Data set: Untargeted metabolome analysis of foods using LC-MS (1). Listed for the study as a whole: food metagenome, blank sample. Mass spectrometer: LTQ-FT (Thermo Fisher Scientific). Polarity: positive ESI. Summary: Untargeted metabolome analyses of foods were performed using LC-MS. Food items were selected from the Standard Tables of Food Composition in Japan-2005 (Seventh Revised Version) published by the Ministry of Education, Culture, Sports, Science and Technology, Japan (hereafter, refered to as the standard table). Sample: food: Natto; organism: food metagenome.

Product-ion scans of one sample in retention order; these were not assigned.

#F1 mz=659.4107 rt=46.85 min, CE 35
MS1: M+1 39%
# Big peaks, 20-100%
641.3553,473.1895,445.3196,360.1984
# Mid-size peaks, 5-20%
528.3730,510.3538
# Small peaks, 0-5%
623.3697,261.0859

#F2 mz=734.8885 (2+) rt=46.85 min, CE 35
# Big peaks, 20-100%
953.1501,867.4401,857.9213,848.7563,840.4211,837.9203,831.2867,723.6375,717.2631,716.2927,712.7760,704.3625,694.1775,691.1931,690.3197,629.3018,619.3004,603.5838,602.9512,585.4833,569.4329,553.4745

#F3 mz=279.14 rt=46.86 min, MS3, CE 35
# Big peaks, 20-100%
233.1686,120.0399
# Mid-size peaks, 5-20%
261.0704,131.9980
# Small peaks, 0-5%
262.1614

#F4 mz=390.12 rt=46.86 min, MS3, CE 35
# Big peaks, 20-100%
345.1326,243.1127
# Mid-size peaks, 5-20%
372.1467,226.8619
# Small peaks, 0-5%
345.7394,277.1160,261.0294,215.1207

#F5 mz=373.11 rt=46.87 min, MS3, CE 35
# Big peaks, 20-100%
356.1757,345.1654
# Mid-size peaks, 5-20%
214.1520,158.9463
# Small peaks, 0-5%
328.2365

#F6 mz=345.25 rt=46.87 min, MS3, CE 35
# Big peaks, 20-100%
214.1269
# Mid-size peaks, 5-20%
328.2531,228.2224
# Small peaks, 0-5%
159.0831

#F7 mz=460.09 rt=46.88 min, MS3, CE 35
# Big peaks, 20-100%
415.1220,343.1524,331.2095,274.0030
# Mid-size peaks, 5-20%
442.2834,432.3094,431.3222,356.1902,246.1898,158.9945
# Small peaks, 0-5%
187.0812

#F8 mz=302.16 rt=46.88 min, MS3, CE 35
# Big peaks, 20-100%
285.2083

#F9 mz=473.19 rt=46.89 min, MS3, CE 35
# Big peaks, 20-100%
445.2669,360.1343
# Mid-size peaks, 5-20%
428.3262,374.1967
# Small peaks, 0-5%
326.1953

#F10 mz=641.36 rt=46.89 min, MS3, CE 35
# Big peaks, 20-100%
623.3378,510.3398
# Mid-size peaks, 5-20%
482.2961,381.2615,324.2438
# Small peaks, 0-5%
528.3169,431.1947,300.1852,210.9622

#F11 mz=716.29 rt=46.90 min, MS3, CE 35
# Big peaks, 20-100%
698.4872,662.4803,645.1558,636.4651,628.5684,572.3800,556.4134,514.1879,512.1550,490.3568,326.2615,221.4065
# Mid-size peaks, 5-20%
699.5843,688.4820,671.3018,670.5455,586.8930,569.3999,481.6348
# Small peaks, 0-5%
520.6752

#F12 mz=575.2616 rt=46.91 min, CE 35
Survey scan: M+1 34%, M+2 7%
# Big peaks, 20-100%
460.1429,302.1547
# Mid-size peaks, 5-20%
415.2205,285.1821
# Small peaks, 0-5%
274.1342
